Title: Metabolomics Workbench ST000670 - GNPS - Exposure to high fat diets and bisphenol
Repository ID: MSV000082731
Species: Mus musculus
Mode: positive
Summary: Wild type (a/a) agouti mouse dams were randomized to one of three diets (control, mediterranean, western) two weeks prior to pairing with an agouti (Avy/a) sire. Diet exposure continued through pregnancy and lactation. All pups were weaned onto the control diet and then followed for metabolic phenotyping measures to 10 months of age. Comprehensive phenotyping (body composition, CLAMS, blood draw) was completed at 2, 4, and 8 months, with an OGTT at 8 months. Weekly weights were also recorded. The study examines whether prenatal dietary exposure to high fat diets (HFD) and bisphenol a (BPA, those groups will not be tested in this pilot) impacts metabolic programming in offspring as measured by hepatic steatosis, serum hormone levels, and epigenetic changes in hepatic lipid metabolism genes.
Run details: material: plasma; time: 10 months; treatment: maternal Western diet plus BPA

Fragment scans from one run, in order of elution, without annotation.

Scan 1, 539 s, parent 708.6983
59.0624 / 15
264.2677 / 1
369.3486 / 1
409.3313 / 2
411.3466 / 4
435.3467 / 3
575.5018 / 3
603.5379 / 1
632.6327 / 3
650.6439 / 1
663.4562 / 1
673.5730 / 4
673.6305 / 72
708.6982 / 100

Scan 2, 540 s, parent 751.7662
88.1119 / 2
102.1283 / 23
264.2694 / 4
369.3485 / 3
370.3568 / 2
397.3824 / 2
411.3463 / 5
435.3475 / 4
575.5026 / 6
632.6329 / 13
634.6422 / 3
650.6453 / 6
673.6285 / 9
708.6139 / 17
708.6976 / 100
710.3832 / 18
711.3714 / 2
751.7654 / 49

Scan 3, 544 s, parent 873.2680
59.0621 / 11
184.0730 / 67
185.0793 / 2
413.2706 / 4
575.4711 / 4
576.5052 / 3
758.5685 / 3
759.5612 / 4
785.5856 / 5
786.6019 / 24
803.6863 / 3
814.6320 / 5
846.5409 / 2
846.6940 / 60
854.7431 / 6
855.7274 / 9
870.8972 / 2
873.2671 / 100

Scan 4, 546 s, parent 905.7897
184.0731 / 17
293.2131 / 25
294.2155 / 7
577.5188 / 54
578.5216 / 41
605.4780 / 65
606.4819 / 46
631.4922 / 100
632.4973 / 73
804.6817 / 6
847.7010 / 7
869.7322 / 6
870.7242 / 12
887.5737 / 14
887.7325 / 10
888.5737 / 11
888.7408 / 19
893.7235 / 28

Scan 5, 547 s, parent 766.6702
88.1124 / 5
184.0725 / 23
463.3785 / 9
599.5030 / 5
760.5846 / 100
766.6696 / 28

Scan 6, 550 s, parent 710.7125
59.0621 / 3
88.1143 / 2
369.3528 / 4
370.3526 / 2
411.3445 / 4
429.3752 / 2
437.3653 / 2
465.3959 / 2
493.4245 / 4
521.4549 / 6
647.6495 / 6
665.6539 / 3
669.5180 / 6
675.5796 / 3
686.5534 / 6
686.6408 / 100
693.5948 / 2
710.7111 / 25

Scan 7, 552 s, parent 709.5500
88.1135 / 2
264.2692 / 9
282.2756 / 2
341.2060 / 2
369.3513 / 7
370.3541 / 2
371.3565 / 2
429.3717 / 4
496.2718 / 1
608.3984 / 1
622.6434 / 1
628.6461 / 2
646.6483 / 33
647.5447 / 5
664.4606 / 4
664.6592 / 10
674.5869 / 2
709.5526 / 100

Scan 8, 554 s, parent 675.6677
360.3519 / 50
640.6267 / 100
658.6392 / 3
675.6656 / 15

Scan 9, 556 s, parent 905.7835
59.0629 / 2
313.2759 / 2
415.1422 / 3
573.4875 / 26
575.5027 / 47
577.5176 / 9
578.5200 / 2
591.4946 / 2
599.5018 / 29
601.5172 / 29
603.5338 / 2
617.5161 / 2
837.7342 / 5
855.7399 / 76
873.7526 / 5
888.5741 / 8
890.7775 / 23
905.7759 / 100

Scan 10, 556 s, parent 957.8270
59.0618 / 4
339.2906 / 2
525.4666 / 1
543.4742 / 1
577.5182 / 3
578.5197 / 4
599.5021 / 37
601.5178 / 43
603.5339 / 5
604.5324 / 2
617.5123 / 1
619.5339 / 1
863.7410 / 3
881.7568 / 56
899.7668 / 2
916.7933 / 6
922.7558 / 2
957.8210 / 100

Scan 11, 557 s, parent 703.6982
360.3525 / 6
361.3563 / 13
362.3589 / 9
640.6268 / 3
641.6312 / 3
642.6349 / 96
703.6980 / 100

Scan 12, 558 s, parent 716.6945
59.0624 / 20
325.2150 / 2
343.2252 / 9
369.3496 / 6
671.5801 / 1
709.2866 / 1
711.5681 / 100
716.6924 / 45

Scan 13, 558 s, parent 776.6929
88.1125 / 17
119.0260 / 6
184.0740 / 8
325.2127 / 3
369.3517 / 8
640.6280 / 22
675.6740 / 13
681.6165 / 7
687.6362 / 7
711.5659 / 87
716.5233 / 4
716.6220 / 7
716.6889 / 86
747.5886 / 7
747.6359 / 100
747.7376 / 10
748.1550 / 3
759.7213 / 5

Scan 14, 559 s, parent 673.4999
147.1140 / 2
161.1311 / 3
162.1370 / 2
175.1473 / 2
287.2814 / 2
303.2376 / 3
304.2308 / 2
358.3395 / 19
368.3410 / 2
369.3560 / 15
370.3566 / 33
371.3570 / 29
614.1838 / 2
636.5798 / 3
638.6150 / 100
639.6226 / 12
640.6270 / 2
640.6479 / 2

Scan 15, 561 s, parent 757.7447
100.1126 / 24
184.0733 / 48
337.2379 / 4
355.2505 / 22
356.2530 / 20
369.3518 / 10
370.3568 / 7
373.2624 / 13
374.2660 / 9
416.3081 / 6
636.5351 / 5
696.6023 / 5
697.5872 / 93
715.6040 / 7
745.5518 / 4
745.6290 / 85
745.7312 / 62
757.7441 / 100

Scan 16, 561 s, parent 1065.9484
149.0226 / 10
167.0333 / 3
261.1496 / 2
279.1591 / 6
310.3109 / 2
360.3528 / 4
391.2845 / 100
392.2906 / 2
640.6280 / 62
641.5825 / 2
658.6383 / 2
675.6666 / 25
697.5894 / 5
757.6111 / 21
757.7409 / 4
758.5704 / 7
1048.8685 / 5
1065.9426 / 22

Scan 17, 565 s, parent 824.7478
184.0724 / 4
264.2686 / 24
413.2664 / 30
465.3949 / 2
502.4981 / 20
520.5087 / 2
575.5001 / 3
601.5170 / 1
680.6248 / 7
743.4686 / 2
762.5972 / 10
762.6579 / 10
803.5460 / 7
803.5898 / 2
803.6740 / 8
806.5602 / 2
806.7397 / 100
824.7489 / 36

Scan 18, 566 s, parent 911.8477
88.1132 / 6
239.0949 / 5
264.2681 / 3
299.0613 / 6
355.0695 / 12
359.0290 / 9
429.0888 / 21
502.4961 / 4
600.5056 / 5
806.7383 / 32
810.6044 / 18
824.6474 / 4
824.7478 / 7
894.7294 / 3
895.7437 / 4
906.2604 / 100
906.7265 / 3
911.8538 / 68

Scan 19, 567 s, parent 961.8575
59.0619 / 3
468.3598 / 1
578.5186 / 1
599.5036 / 1
603.5373 / 1
623.5006 / 1
624.5073 / 1
639.4973 / 1
640.4980 / 1
874.7268 / 1
881.7615 / 2
916.7859 / 3
944.7454 / 3
944.7861 / 1
958.6450 / 1
958.7123 / 4
958.8331 / 46
961.8446 / 100

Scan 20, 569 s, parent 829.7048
59.0628 / 6
184.0731 / 21
489.3947 / 17
491.4109 / 31
517.4290 / 2
524.5306 / 2
547.4789 / 2
573.4908 / 3
599.5035 / 11
601.5199 / 40
646.4919 / 4
770.4808 / 5
771.6436 / 5
771.6672 / 2
788.6180 / 100
788.6763 / 68
811.7727 / 2
829.7021 / 92

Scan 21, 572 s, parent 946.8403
601.5152 / 6
603.5305 / 3
604.5287 / 2
618.5141 / 3
625.5203 / 1
640.5020 / 3
645.4976 / 2
883.7714 / 5
904.7408 / 2
911.8007 / 6
922.7608 / 8
923.7694 / 2
929.8130 / 2
933.7661 / 2
933.8068 / 4
939.5354 / 2
939.7473 / 73
946.8399 / 100

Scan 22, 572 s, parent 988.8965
88.1127 / 5
339.2935 / 2
599.4951 / 3
601.5176 / 8
625.5177 / 4
627.5389 / 3
911.7947 / 4
925.5300 / 2
939.7270 / 11
939.7603 / 3
939.7939 / 2
943.7892 / 2
946.6481 / 3
946.7546 / 100
946.8375 / 89
971.6194 / 3
971.7802 / 3
988.8848 / 66

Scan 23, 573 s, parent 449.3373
59.0621 / 27
301.1400 / 4
301.1591 / 2
337.2050 / 2
395.2826 / 1
413.2676 / 100
449.3416 / 10

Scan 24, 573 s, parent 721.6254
59.0617 / 13
343.2233 / 3
344.2340 / 3
369.3504 / 3
411.3472 / 5
439.3790 / 32
467.4105 / 5
495.4378 / 13
523.4732 / 5
551.5021 / 18
579.5352 / 2
580.5367 / 3
685.5564 / 15
708.5673 / 2
708.6204 / 5
712.5745 / 51
712.6461 / 47
721.6215 / 100

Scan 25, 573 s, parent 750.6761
88.1123 / 28
439.3772 / 10
467.4084 / 4
491.4080 / 1
495.4400 / 3
523.4821 / 2
549.4806 / 3
551.5063 / 5
577.5128 / 3
580.5383 / 6
685.5552 / 2
708.6340 / 2
712.5703 / 13
712.6415 / 16
721.4756 / 21
721.5638 / 3
721.6232 / 55
750.6760 / 100

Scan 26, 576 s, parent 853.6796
59.0617 / 2
184.0732 / 3
575.5034 / 2
711.5649 / 2
759.5727 / 2
795.6212 / 2
812.6141 / 23
817.5538 / 1
817.6073 / 100
817.7061 / 9
818.6408 / 2
853.6885 / 18

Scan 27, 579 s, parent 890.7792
184.0736 / 4
569.4568 / 8
573.4852 / 2
575.5037 / 6
577.5179 / 8
579.5267 / 2
591.4989 / 25
593.5139 / 3
599.5034 / 2
603.5342 / 8
617.5137 / 16
623.5040 / 5
760.5827 / 5
782.5690 / 32
855.7419 / 2
873.6943 / 2
873.7527 / 13
890.7719 / 100

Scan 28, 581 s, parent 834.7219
184.0730 / 6
513.3898 / 1
515.4062 / 1
549.4847 / 1
575.5009 / 5
577.5200 / 5
603.5338 / 2
623.4998 / 1
769.6283 / 4
795.6476 / 100
834.7186 / 13

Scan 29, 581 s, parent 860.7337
88.1128 / 4
184.0728 / 2
543.4370 / 2
549.4878 / 2
561.4542 / 3
563.4683 / 2
569.4512 / 1
573.4913 / 4
575.5031 / 19
601.5197 / 57
603.5375 / 6
758.5706 / 5
759.5755 / 2
823.6899 / 1
840.7052 / 9
843.7079 / 4
845.6622 / 100
860.7375 / 87

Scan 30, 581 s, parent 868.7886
184.0743 / 7
546.4593 / 6
549.4868 / 11
551.5042 / 9
570.4606 / 7
571.4659 / 16
573.4892 / 9
575.5032 / 44
577.5187 / 12
579.5380 / 8
599.5016 / 8
601.5186 / 100
603.5323 / 11
810.6015 / 23
840.7021 / 7
845.6631 / 41
851.7032 / 21
860.7317 / 94

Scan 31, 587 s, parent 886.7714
88.1126 / 6
521.4559 / 4
545.4547 / 12
547.4730 / 4
569.4556 / 9
573.4876 / 6
575.5039 / 100
577.5199 / 20
587.4677 / 4
599.5031 / 17
601.5194 / 23
603.5372 / 5
613.4843 / 7
623.5042 / 4
627.5319 / 7
849.6989 / 9
866.7228 / 77
869.7219 / 18

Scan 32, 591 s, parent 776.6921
88.1120 / 35
184.0713 / 5
369.3460 / 5
547.3254 / 2
616.1676 / 6
711.5655 / 52
711.6400 / 5
713.6594 / 2
716.4586 / 7
734.5735 / 15
734.6389 / 31
747.4022 / 5
747.5083 / 2
747.5838 / 6
747.6378 / 100
747.6981 / 6
747.7842 / 4
776.6898 / 100

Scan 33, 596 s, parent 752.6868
88.1130 / 14
161.1322 / 2
175.1465 / 3
233.2306 / 3
243.2102 / 4
247.2421 / 3
259.2399 / 2
297.2430 / 2
367.3364 / 23
369.3508 / 100
385.3458 / 10
475.3028 / 2
492.4085 / 6
647.5717 / 4
665.4655 / 5
665.5880 / 7
682.6144 / 46
752.6908 / 32

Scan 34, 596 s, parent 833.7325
59.0624 / 2
237.2211 / 2
263.2356 / 2
265.2532 / 1
311.2565 / 2
319.2650 / 1
519.4401 / 29
521.4567 / 63
545.4570 / 14
547.4724 / 100
549.4859 / 2
573.4875 / 45
575.5012 / 23
601.5193 / 26
801.6931 / 2
801.7200 / 1
818.7224 / 7
833.7288 / 21

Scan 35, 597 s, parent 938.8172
88.1125 / 15
571.4703 / 1
575.5046 / 2
577.5214 / 8
601.5256 / 2
603.5315 / 5
605.5512 / 5
623.5053 / 2
625.5168 / 4
626.5178 / 1
627.5342 / 3
651.5356 / 1
892.7456 / 9
921.7557 / 3
922.7821 / 72
923.7103 / 2
935.7689 / 1
938.8087 / 100

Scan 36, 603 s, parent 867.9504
184.0730 / 11
507.4385 / 8
509.4552 / 22
521.4549 / 10
523.4720 / 12
533.4554 / 18
535.4684 / 23
547.4716 / 23
549.4900 / 10
561.4860 / 21
563.5009 / 4
575.5015 / 16
595.4763 / 5
603.5304 / 9
806.5706 / 59
806.7202 / 100
807.5983 / 4
851.7100 / 9

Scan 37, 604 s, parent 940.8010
88.1134 / 100
577.5186 / 97
599.5016 / 6
603.5325 / 11
619.5241 / 5
641.5132 / 9
667.5305 / 13
905.7559 / 5
911.7568 / 16
914.8030 / 27
923.7643 / 12
928.7341 / 70
928.8200 / 40

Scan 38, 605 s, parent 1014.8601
88.1126 / 4
361.2737 / 1
600.4996 / 1
647.5016 / 8
649.5176 / 7
671.5022 / 2
673.5179 / 14
961.7916 / 2
977.7532 / 4
994.7838 / 100
994.9647 / 1

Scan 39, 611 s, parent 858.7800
237.2206 / 3
263.2367 / 5
339.2897 / 3
547.4708 / 44
549.4863 / 65
559.4708 / 15
561.4869 / 52
563.5021 / 16
573.4865 / 67
575.5014 / 100
577.5172 / 5
585.4876 / 14
587.5027 / 9
599.5023 / 26
601.5177 / 51
829.7284 / 4
840.8134 / 14
841.7265 / 18

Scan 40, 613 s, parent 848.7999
547.4703 / 8
548.4758 / 27
549.4830 / 48
550.4908 / 64
551.4939 / 61
573.4880 / 17
574.4920 / 64
575.4969 / 100
576.5064 / 91
577.5093 / 100
578.5211 / 3
579.5240 / 4
601.5189 / 3
602.5222 / 15
603.5265 / 22
813.7238 / 3
831.7349 / 22
846.0367 / 4

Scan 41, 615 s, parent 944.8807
88.1133 / 82
89.1162 / 15
116.1445 / 2
264.2684 / 5
575.5063 / 2
603.5361 / 3
612.6088 / 6
623.5007 / 2
916.8362 / 100

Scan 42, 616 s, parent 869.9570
184.0734 / 33
287.2338 / 6
313.2693 / 7
523.4714 / 55
549.4882 / 39
551.5031 / 24
571.4660 / 25
573.4850 / 14
575.4944 / 11
577.5120 / 32
597.4844 / 46
599.5003 / 16
601.5162 / 6
603.5327 / 22
625.5121 / 13
782.5663 / 100
811.6238 / 16
853.7280 / 19

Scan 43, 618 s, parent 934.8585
264.2690 / 18
313.2589 / 5
339.2892 / 6
575.5020 / 100
577.5181 / 18
589.5195 / 11
601.5184 / 28
612.6075 / 22
613.5184 / 8
623.5020 / 20
625.5188 / 31
630.6174 / 30
649.5176 / 36
651.5326 / 10
905.7591 / 10
916.8480 / 98
922.7797 / 11
934.8531 / 36

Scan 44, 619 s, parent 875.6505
537.4863 / 12
561.4886 / 17
563.5051 / 8
574.4909 / 13
575.5005 / 55
576.5059 / 75
577.5122 / 100
578.5170 / 89
579.5270 / 26
580.5290 / 17
600.5075 / 32
601.5115 / 71
602.5168 / 73
603.5262 / 16
604.5300 / 14
834.7556 / 26
840.7486 / 7
858.7568 / 72

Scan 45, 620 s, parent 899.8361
263.2377 / 7
339.2904 / 5
550.4921 / 7
575.5042 / 20
576.5071 / 32
599.5023 / 60
600.5056 / 85
601.5170 / 78
602.5201 / 95
603.5389 / 13
604.5359 / 21
625.5196 / 14
626.5231 / 30
627.5361 / 6
628.5386 / 14
864.7527 / 16
882.7598 / 100
896.9066 / 8

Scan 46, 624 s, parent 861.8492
237.2213 / 2
239.2377 / 3
265.2514 / 4
313.2738 / 3
339.2897 / 2
549.4855 / 71
551.5016 / 26
562.4902 / 3
563.5001 / 2
564.5081 / 2
573.6643 / 2
575.5016 / 100
576.5063 / 3
577.5168 / 68
587.5029 / 1
588.5084 / 3
603.5325 / 19
843.8364 / 4

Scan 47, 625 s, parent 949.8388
269.2249 / 8
339.2896 / 21
341.3051 / 13
601.5169 / 43
602.5202 / 25
603.5324 / 62
604.5366 / 42
625.5175 / 51
626.5204 / 39
627.5327 / 100
628.5374 / 77
647.5015 / 15
648.5050 / 10
649.5196 / 23
650.5212 / 20
651.5317 / 19
931.7718 / 18
932.7766 / 45

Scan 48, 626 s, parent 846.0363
184.0722 / 10
431.3901 / 8
549.4705 / 64
573.4896 / 52
575.5010 / 74
758.5656 / 100
759.5710 / 20

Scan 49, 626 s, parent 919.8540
88.1129 / 11
239.2371 / 2
247.2406 / 2
263.2359 / 3
265.2519 / 5
313.2720 / 3
339.2877 / 3
573.6606 / 2
575.4995 / 100
577.5145 / 80
601.5151 / 88
603.5302 / 30
612.8861 / 2
613.8907 / 30
614.8948 / 71
615.8987 / 30
857.7572 / 5
919.8484 / 55

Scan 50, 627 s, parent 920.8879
88.1124 / 11
89.1159 / 2
575.5034 / 4
577.5181 / 2
601.5177 / 3
612.8878 / 2
613.8900 / 42
614.8950 / 100
615.8977 / 82
616.9003 / 23
919.3574 / 20

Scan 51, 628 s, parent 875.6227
239.2365 / 2
263.2368 / 7
264.2401 / 3
265.2522 / 4
313.2735 / 4
339.2890 / 3
575.5005 / 83
576.5041 / 93
577.5156 / 79
578.5189 / 81
600.5995 / 2
601.5165 / 85
602.5202 / 100
603.5360 / 23
604.5355 / 38
840.7511 / 7
858.7621 / 42
872.9821 / 8

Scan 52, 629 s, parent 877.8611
263.2369 / 2
264.2398 / 2
265.2488 / 2
575.5024 / 21
576.5074 / 59
577.5129 / 87
578.5180 / 100
579.5271 / 51
580.5304 / 37
601.5195 / 16
602.5234 / 50
603.5281 / 64
604.5316 / 63
605.5423 / 9
606.5453 / 8
842.7642 / 2
860.7720 / 16
874.9846 / 3

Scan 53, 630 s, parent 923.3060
575.5035 / 1
576.5085 / 1
577.5189 / 5
578.5213 / 1
610.8763 / 11
611.8802 / 63
612.8870 / 57
613.8912 / 20
614.8950 / 3
615.8990 / 1
616.9017 / 1
634.8655 / 1
651.5452 / 1
906.7715 / 1
915.3318 / 5
915.8149 / 9
916.3403 / 53
923.3103 / 100

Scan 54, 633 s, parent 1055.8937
184.0731 / 3
421.2083 / 2
533.3288 / 3
625.5214 / 6
651.5377 / 2
653.5521 / 15
655.5667 / 4
679.5638 / 4
701.5541 / 2
727.5688 / 4
757.6160 / 9
785.6103 / 28
983.8032 / 5
997.6122 / 2
1000.8329 / 100
1000.9832 / 2
1001.4487 / 3
1001.8428 / 1

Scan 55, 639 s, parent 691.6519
135.1170 / 3
147.1171 / 4
149.1324 / 2
161.1327 / 5
175.1483 / 2
189.1641 / 2
203.1795 / 2
215.1798 / 2
233.2267 / 2
243.2110 / 3
244.2143 / 2
257.2268 / 2
259.2427 / 2
287.2737 / 2
369.1769 / 2
369.3517 / 95
370.3556 / 100
674.5963 / 4

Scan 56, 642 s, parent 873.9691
147.1156 / 11
161.1311 / 12
175.1478 / 5
259.2404 / 5
369.3507 / 100
573.4860 / 6
574.4898 / 7
575.5030 / 55
576.5062 / 24
577.5156 / 31
599.5032 / 7
600.5081 / 18
601.5200 / 33
602.5232 / 7
603.5316 / 12
786.6011 / 13
856.7407 / 7
857.7578 / 5

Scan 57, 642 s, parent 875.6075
263.2358 / 1
265.2497 / 2
313.2744 / 1
575.5004 / 36
576.5062 / 39
577.5188 / 100
578.5220 / 24
579.5339 / 3
601.5184 / 19
602.5217 / 33
603.5351 / 52
604.5383 / 7
856.7493 / 1
858.7628 / 6
859.7717 / 2
873.7734 / 9

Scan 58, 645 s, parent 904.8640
575.5031 / 4
576.5067 / 8
577.5142 / 16
578.5221 / 26
579.5256 / 25
601.5184 / 7
602.5219 / 21
603.5317 / 45
604.5391 / 81
605.5429 / 100
606.5536 / 22
607.5577 / 26
629.5491 / 6
630.5532 / 21
631.5577 / 29
881.7593 / 12
887.7975 / 17
899.7886 / 6

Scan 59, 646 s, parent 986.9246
88.1118 / 2
102.1272 / 5
295.2448 / 2
313.2519 / 2
339.2892 / 2
603.5358 / 4
627.5353 / 2
631.5632 / 42
633.5831 / 2
651.5344 / 9
655.5673 / 2
657.5853 / 4
677.5540 / 2
679.5696 / 11
952.8375 / 2
961.8229 / 9
978.8499 / 100
986.9112 / 21

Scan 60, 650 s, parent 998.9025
88.1120 / 3
315.2683 / 3
369.3509 / 3
577.5143 / 10
603.5354 / 10
605.5482 / 23
625.5162 / 3
627.5322 / 14
629.5484 / 6
631.5641 / 24
633.5818 / 14
653.5497 / 19
655.5630 / 33
657.5806 / 4
681.5815 / 12
937.8162 / 23
954.8474 / 100
998.9078 / 16

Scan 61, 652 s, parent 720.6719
135.1168 / 2
147.1169 / 3
161.1318 / 4
175.1476 / 2
189.1635 / 2
203.1790 / 2
243.2113 / 2
244.2135 / 2
257.2267 / 2
287.2722 / 2
369.3523 / 9
370.3556 / 13
371.3590 / 7
397.3842 / 66
398.3875 / 100
399.3907 / 68
703.6309 / 3
718.6495 / 2

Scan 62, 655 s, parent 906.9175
575.5034 / 8
576.5074 / 15
577.5159 / 37
578.5230 / 43
579.5264 / 41
603.5355 / 18
604.5390 / 39
605.5463 / 82
606.5546 / 85
607.5584 / 100
608.5701 / 14
609.5734 / 16
631.5660 / 21
632.5707 / 52
633.5747 / 68
635.5888 / 3
889.8140 / 9
903.9336 / 4

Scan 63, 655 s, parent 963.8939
102.1280 / 5
575.5040 / 5
576.5050 / 15
577.5140 / 28
578.5222 / 37
579.5272 / 36
603.5349 / 12
604.5390 / 38
605.5454 / 68
606.5538 / 80
607.5571 / 100
608.5690 / 16
609.5715 / 17
631.5657 / 11
632.5674 / 52
633.5730 / 73
906.8393 / 69
963.9045 / 27

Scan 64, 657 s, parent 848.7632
184.0733 / 11
263.2375 / 1
313.2735 / 1
383.3670 / 9
549.4858 / 22
551.3226 / 1
551.5033 / 10
551.5366 / 5
575.5027 / 44
577.5189 / 23
589.5588 / 3
603.5374 / 5
680.6313 / 2
680.6579 / 1
761.5807 / 1
786.5995 / 70
831.7346 / 1
848.7690 / 100

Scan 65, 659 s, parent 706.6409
135.1170 / 1
147.1162 / 2
161.1320 / 2
175.1480 / 2
243.2116 / 1
257.2258 / 1
273.2556 / 1
301.2870 / 2
369.3539 / 2
383.3676 / 100
384.3682 / 2
385.3787 / 1
579.5336 / 75
706.6470 / 27

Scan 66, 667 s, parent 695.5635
133.1007 / 1
135.1152 / 1
147.1182 / 1
149.1331 / 1
161.1328 / 1
177.1635 / 1
203.1808 / 1
220.2163 / 1
234.2286 / 1
243.2169 / 1
327.2279 / 7
369.3495 / 16
370.3535 / 23
397.3795 / 7
398.3857 / 12
580.5345 / 19
695.5720 / 100

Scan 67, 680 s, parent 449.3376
59.0614 / 27
135.1177 / 2
147.1163 / 5
161.1347 / 5
163.1462 / 2
175.1457 / 4
201.1651 / 2
203.1759 / 4
215.1809 / 3
243.2124 / 3
257.2311 / 2
275.2764 / 4
285.2621 / 2
287.2758 / 2
366.1752 / 3
397.3098 / 7
397.3831 / 100
449.3434 / 20

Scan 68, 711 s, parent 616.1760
301.1417 / 5
413.1941 / 1
413.2657 / 100
498.1560 / 1
557.1619 / 12
599.4476 / 2
614.2110 / 1
616.1775 / 82

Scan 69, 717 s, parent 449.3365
59.0624 / 100
102.1283 / 2
366.2116 / 2
369.2951 / 2
414.2927 / 2
414.3317 / 2

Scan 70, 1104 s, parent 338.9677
98.9754 / 6
158.9958 / 7
177.0075 / 17
190.9520 / 5
195.0167 / 40
198.9869 / 6
219.0182 / 4
237.0277 / 30
237.0643 / 9
250.9727 / 8
256.9633 / 12
274.9757 / 28
276.1938 / 4
279.0378 / 7
292.9850 / 100
296.9882 / 5
335.0332 / 8
338.9669 / 38
